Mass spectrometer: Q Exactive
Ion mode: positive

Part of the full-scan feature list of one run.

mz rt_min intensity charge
129.066 5.08 6.4e5 -
111.055 5.08 5.8e5 -
524.178 5.10 1.4e6 1
308.097 5.10 7.3e5 1
542.189 5.13 3.5e6 1
148.061 5.13 2.0e6 -
549.206 5.13 1.2e6 1
584.199 5.13 8.5e5 -
541.192 5.13 7.7e5 -
531.195 5.15 5.2e5 1
139.119 5.23 1.3e7 -
144.982 5.23 2.3e6 -
204.123 5.43 1.8e6 1
86.096 5.45 4.5e6 -
130.061 5.45 5.6e5 -
127.062 5.50 5.8e6 1
133.106 5.58 1.7e6 -
144.982 5.65 2.8e6 -
304.150 5.65 9.8e5 1
420.149 5.65 5.2e5 -
86.096 5.68 9.3e6 -
133.105 5.68 2.6e6 1
120.066 5.68 2.2e6 -
261.155 5.68 6.9e5 1
263.076 5.70 1.2e6 -
138.116 5.70 1.1e6 -
132.102 5.78 4.1e7 1
139.119 5.78 2.4e7 1
162.076 5.78 2.5e6 -
120.066 5.80 4.2e6 -
86.096 5.83 9.7e6 1
92.110 5.83 4.1e6 -
176.113 5.85 3.9e6 -
173.056 5.85 1.2e6 -
221.113 5.85 5.5e5 -
277.102 5.90 9.1e5 -
120.066 5.97 9.3e6 -
188.071 6.00 7.0e6 1
148.060 6.00 1.3e6 -
199.107 6.00 1.0e6 -
205.097 6.02 6.9e6 1
192.050 6.02 2.5e6 1
216.134 6.02 1.3e6 -
104.071 6.02 7.8e5 -
102.055 6.05 9.7e6 -
144.983 6.05 1.8e6 -
138.049 6.07 9.9e6 1
133.032 6.07 7.9e6 1
530.152 6.07 8.3e5 1
203.103 6.12 7.9e6 1
233.077 6.12 2.3e6 1
155.069 6.12 1.6e6 -
156.072 6.15 3.5e7 -
150.058 6.15 1.8e7 1
158.068 6.15 1.6e6 -
109.063 6.15 1.2e6 -
138.076 6.15 8.2e5 -
124.087 6.15 6.9e5 -
121.069 6.15 5.7e5 1
102.055 6.17 1.3e7 1
100.112 6.17 9.3e5 1
83.060 6.17 6.8e5 -
222.097 6.19 1.4e6 1
102.055 6.27 1.0e7 -
120.066 6.34 6.8e6 -
132.102 6.34 5.7e6 -
159.076 6.34 7.9e5 1
141.066 6.34 5.5e5 -
152.057 6.52 1.5e6 1
178.123 6.59 6.2e5 1
165.087 6.62 6.6e5 -
102.128 6.64 5.1e5 -
232.043 6.67 5.8e5 -
132.102 6.75 4.0e6 -
307.113 6.75 1.6e6 1
401.049 6.75 8.1e5 1
173.056 6.75 7.9e5 1
158.154 6.77 5.5e5 1
116.071 6.82 5.9e5 -
120.066 6.87 4.4e6 -
77.091 6.90 1.0e6 -
118.086 6.92 6.1e6 1
124.100 6.92 4.3e6 -
72.081 6.92 5.5e5 1
234.097 6.92 5.3e5 1
122.084 6.95 4.4e6 -
230.186 7.02 4.0e6 1
165.051 7.02 9.1e5 -
122.084 7.05 1.1e7 -
88.112 7.07 9.6e5 1
116.066 7.10 6.7e5 -
121.081 7.10 5.1e5 -
479.081 7.12 9.0e5 -
526.157 7.12 6.9e5 1
508.146 7.12 5.0e5 1
116.071 7.15 9.8e7 1
70.065 7.15 2.4e6 1
554.151 7.15 1.4e6 1
494.131 7.15 9.3e5 1
241.154 7.15 5.9e5 1
122.084 7.17 1.5e7 -
117.074 7.17 5.8e6 1
687.225 7.17 1.1e6 1
572.162 7.17 8.9e5 1
170.129 7.17 7.1e5 1
75.076 7.17 7.0e5 -
121.081 7.17 5.7e5 -
456.115 7.25 2.0e6 -
462.124 7.25 1.1e6 1
438.104 7.25 5.5e5 1
455.118 7.25 5.4e5 -
511.158 7.27 5.6e5 -
474.126 7.30 2.5e6 1
473.129 7.30 5.9e5 -
396.094 7.32 2.6e6 1
247.092 7.32 1.1e6 1
395.097 7.32 6.5e5 -
364.087 7.35 1.1e6 1
347.060 7.37 6.0e5 1
192.108 7.45 1.5e7 -
182.081 7.45 1.3e7 1
165.055 7.45 2.8e6 1
174.085 7.45 2.8e6 -
136.076 7.45 2.8e6 1
145.100 7.45 2.6e6 -
441.103 7.45 1.5e6 -
447.055 7.45 1.0e6 -
70.065 7.45 9.3e5 -
130.068 7.45 7.6e5 -
123.044 7.45 5.1e5 -
616.173 7.45 5.0e5 1
442.099 7.47 6.3e6 1
191.105 7.47 1.0e6 -
262.092 7.47 7.5e5 1
188.101 7.47 5.0e5 -
454.177 7.52 1.0e6 1
444.149 7.52 8.9e5 1
378.139 7.54 4.2e6 1
245.065 7.54 2.7e6 -
424.089 7.54 1.9e6 1
264.079 7.54 1.3e6 1
89.034 7.54 9.6e5 -
189.087 7.54 9.0e5 1
321.129 7.54 7.2e5 1
384.153 7.54 5.9e5 1
217.082 7.57 2.2e6 1
201.051 7.57 5.0e5 1
285.058 7.59 5.1e5 1
263.076 7.62 1.2e7 -
89.034 7.62 4.0e6 -
162.113 7.64 7.2e6 1
206.102 7.64 1.7e6 1
83.060 7.64 5.2e5 -
89.034 7.69 4.8e6 1
225.072 7.69 3.0e6 -
190.035 7.69 2.0e6 1
146.118 7.69 1.7e6 1
208.045 7.69 1.2e6 1
230.027 7.77 2.4e6 1
464.081 7.82 5.7e5 1
155.045 7.84 4.9e5 1
70.065 7.95 8.1e5 -
207.061 7.95 6.8e5 1
122.084 7.99 4.9e6 -
249.108 8.04 8.2e5 1
173.092 8.04 8.0e5 1
172.067 8.09 2.5e7 -
166.053 8.09 2.2e7 1
154.044 8.09 2.1e6 -
149.027 8.09 1.3e6 1
174.063 8.09 1.2e6 -
171.064 8.09 1.2e6 -
810.132 8.09 5.3e5 1
136.076 8.17 7.1e5 -
247.129 8.19 8.5e5 1
203.066 8.22 8.1e6 1
354.102 8.24 2.9e6 1
296.097 8.24 6.3e5 -
204.087 8.29 9.1e5 1
247.057 8.32 9.0e6 1
269.039 8.32 7.8e5 -
297.097 8.37 2.0e6 -
261.071 8.37 1.4e6 1
314.053 8.37 1.1e6 1
298.093 8.39 8.2e6 1
171.113 8.39 1.8e6 1
219.097 8.39 1.1e6 1
281.067 8.39 5.5e5 -
252.144 8.39 5.4e5 1
144.029 8.39 5.0e5 -
319.023 8.41 5.8e5 1
302.052 8.41 5.3e5 -
303.049 8.44 2.2e6 1
214.032 8.49 1.5e6 1
104.071 8.49 1.3e6 -
173.056 8.49 6.4e5 1
166.071 8.49 6.0e5 -
195.061 8.49 5.9e5 -
232.043 8.51 5.0e6 1
89.034 8.51 2.0e6 -
191.066 8.51 1.4e6 1
313.033 8.51 5.0e5 -
247.092 8.54 2.3e7 1
174.040 8.54 1.2e7 1
192.050 8.54 8.6e6 1
209.077 8.54 2.8e6 1
210.061 8.54 2.5e6 1
74.060 8.54 2.1e6 -
308.078 8.54 9.5e5 1
291.051 8.54 9.4e5 1
156.029 8.54 8.0e5 -
212.095 8.56 2.5e7 1
338.050 8.56 1.4e6 -
340.047 8.56 1.1e6 -
146.045 8.56 1.0e6 -
148.061 8.56 8.6e5 -
336.053 8.56 7.8e5 -
275.135 8.56 5.9e5 1
270.148 8.56 4.9e5 -
120.066 8.59 3.6e7 1
102.055 8.59 5.2e6 1
713.066 8.59 3.7e6 1
717.060 8.59 1.8e6 1
709.072 8.59 1.5e6 1
107.065 8.59 1.3e6 -
78.067 8.59 1.1e6 -
446.053 8.59 7.6e5 -
444.056 8.59 6.7e5 -
311.108 8.59 6.7e5 -
499.056 8.59 6.1e5 -
132.060 8.59 5.7e5 -
124.073 8.59 5.4e5 -
501.053 8.59 5.2e5 -
497.059 8.59 5.2e5 -
125.076 8.61 1.2e7 -
133.069 8.61 7.4e6 1
711.069 8.61 3.0e6 1
86.060 8.61 2.1e6 1
164.085 8.61 1.1e6 -
410.073 8.61 7.2e5 1
165.088 8.64 2.5e7 -
156.077 8.64 2.0e7 1
110.071 8.64 6.6e5 -
132.066 8.66 1.6e8 1
118.086 8.66 2.1e6 -
118.079 8.66 2.0e6 -
114.055 8.66 9.2e5 1
185.056 8.66 7.2e5 -
133.069 8.68 9.4e6 1
265.111 8.68 7.5e5 1
125.000 8.68 6.6e5 -
184.073 8.68 6.1e5 -
132.076 8.71 3.9e6 1
94.062 8.71 1.2e6 -
104.107 8.73 6.5e6 1
132.025 8.73 6.0e5 -
259.108 8.73 5.6e5 -
258.110 8.76 1.5e8 1
86.060 8.76 2.3e6 -
280.092 8.76 1.1e6 -
441.162 8.81 2.1e7 1
251.124 8.81 1.2e6 1
129.066 8.81 1.1e6 1
258.098 8.81 7.4e5 -
90.055 8.83 2.4e6 1
94.062 8.88 2.4e6 -
333.086 8.88 7.6e5 -
666.132 8.91 8.3e5 1
380.111 8.91 7.7e5 1
232.043 8.91 5.5e5 -
131.118 8.93 2.0e6 -
118.086 9.00 2.6e6 -
146.093 9.00 1.5e6 -
131.118 9.03 3.0e6 1
130.044 9.03 1.0e6 -
348.070 9.08 1.2e6 -
170.058 9.08 7.4e5 -
205.129 9.08 5.5e5 -
171.076 9.10 1.0e7 -
114.091 9.10 5.6e5 -
101.071 9.13 4.1e6 -
169.058 9.13 3.0e6 1
147.070 9.13 2.2e6 -
293.145 9.13 7.2e5 1
131.053 9.15 1.9e7 -
147.030 9.15 1.1e6 -
131.118 9.18 3.1e6 -
147.071 9.18 2.6e6 -
130.045 9.18 2.6e6 -
147.122 9.18 1.0e6 -
171.076 9.20 1.5e7 1
664.116 9.20 7.2e6 1
131.047 9.20 1.6e6 1
147.076 9.22 4.0e8 1
130.050 9.22 4.0e8 1
148.080 9.22 2.3e7 1
84.044 9.22 1.7e7 1
101.071 9.22 5.5e6 1
410.073 9.22 7.2e5 -
507.126 9.22 6.7e5 -
134.064 9.25 1.6e6 -
147.072 9.27 2.0e6 -
104.071 9.32 2.8e6 -
493.110 9.32 1.7e6 1
88.039 9.32 7.9e5 -
90.055 9.32 7.4e5 -
133.061 9.35 7.6e7 1
87.055 9.35 5.4e6 1
233.077 9.35 3.3e6 1
130.088 9.35 1.2e6 -
147.123 9.35 9.3e5 -
134.058 9.35 7.2e5 -
116.034 9.37 2.6e6 1
141.018 9.37 2.0e6 -
148.060 9.37 1.5e6 -
74.023 9.37 7.6e5 -
118.086 9.39 2.0e6 -
130.012 9.39 6.2e5 -
177.039 9.42 1.4e7 1
87.055 9.42 4.3e6 1
423.110 9.42 4.3e6 1
104.071 9.42 3.9e6 1
360.060 9.42 2.1e6 -
194.066 9.42 2.0e6 1
129.018 9.42 1.3e6 -
95.013 9.42 9.9e5 -
174.040 9.42 9.4e5 -
237.006 9.42 7.4e5 -
86.060 9.42 6.3e5 -
87.044 9.42 5.6e5 -
361.056 9.44 8.4e6 1
378.083 9.44 4.3e6 1
192.050 9.44 1.4e6 1
377.087 9.44 1.0e6 -
255.016 9.44 7.9e5 -
551.073 9.44 6.8e5 1
394.078 9.44 6.5e5 -
368.082 9.44 6.3e5 1
430.064 9.44 5.2e5 -
120.066 9.47 1.2e6 -
191.066 9.47 8.0e5 -
166.071 9.47 7.6e5 -
276.998 9.47 7.5e5 -
203.066 9.47 6.1e5 -
144.982 9.47 5.1e5 -
383.038 9.49 6.7e6 1
224.076 9.49 3.6e6 1
110.057 9.49 3.1e6 -
131.118 9.49 2.6e6 -
199.021 9.49 2.3e6 -
382.042 9.49 1.6e6 -
190.071 9.49 9.5e5 -
399.012 9.49 8.0e5 1
210.061 9.49 7.1e5 -
232.043 9.49 6.7e5 -
743.089 9.49 5.4e5 1
162.076 9.52 4.8e6 1
76.039 9.52 4.0e6 -
104.071 9.52 3.3e6 -
88.039 9.52 1.9e6 -
180.087 9.52 1.7e6 -
436.088 9.52 7.7e5 1
375.040 9.52 7.4e5 -
79.043 9.52 6.5e5 -
416.068 9.52 6.3e5 1
83.060 9.52 5.7e5 -
106.050 9.54 2.6e7 1
216.063 9.54 2.5e6 1
466.099 9.54 1.1e6 -
144.066 9.54 6.7e5 -
102.055 9.56 7.7e6 -
154.074 9.56 2.6e6 -
308.090 9.56 1.9e6 1
399.144 9.59 8.3e6 1
508.110 9.59 1.4e6 -
148.012 9.59 7.7e5 -
148.053 9.59 5.0e5 -
252.107 9.61 1.0e6 -
368.090 9.61 6.9e5 -
148.060 9.64 2.3e8 -
84.044 9.64 1.2e7 1
102.055 9.64 9.7e6 1
131.053 9.64 6.2e6 -
150.065 9.64 2.3e6 1
131.118 9.64 2.0e6 -
131.034 9.64 1.1e6 -
206.055 9.66 3.6e6 -
125.000 9.66 2.6e6 -
149.058 9.66 9.9e5 -
136.064 9.66 9.3e5 -
154.074 9.69 3.6e6 -
184.080 9.69 3.6e6 -
98.984 9.69 1.3e6 -
378.123 9.69 6.4e5 -
149.064 9.71 1.4e7 1
148.054 9.71 1.5e6 -
130.046 9.71 7.0e5 -
184.073 9.73 7.9e8 1
367.138 9.73 7.5e7 1
125.000 9.73 3.7e6 -
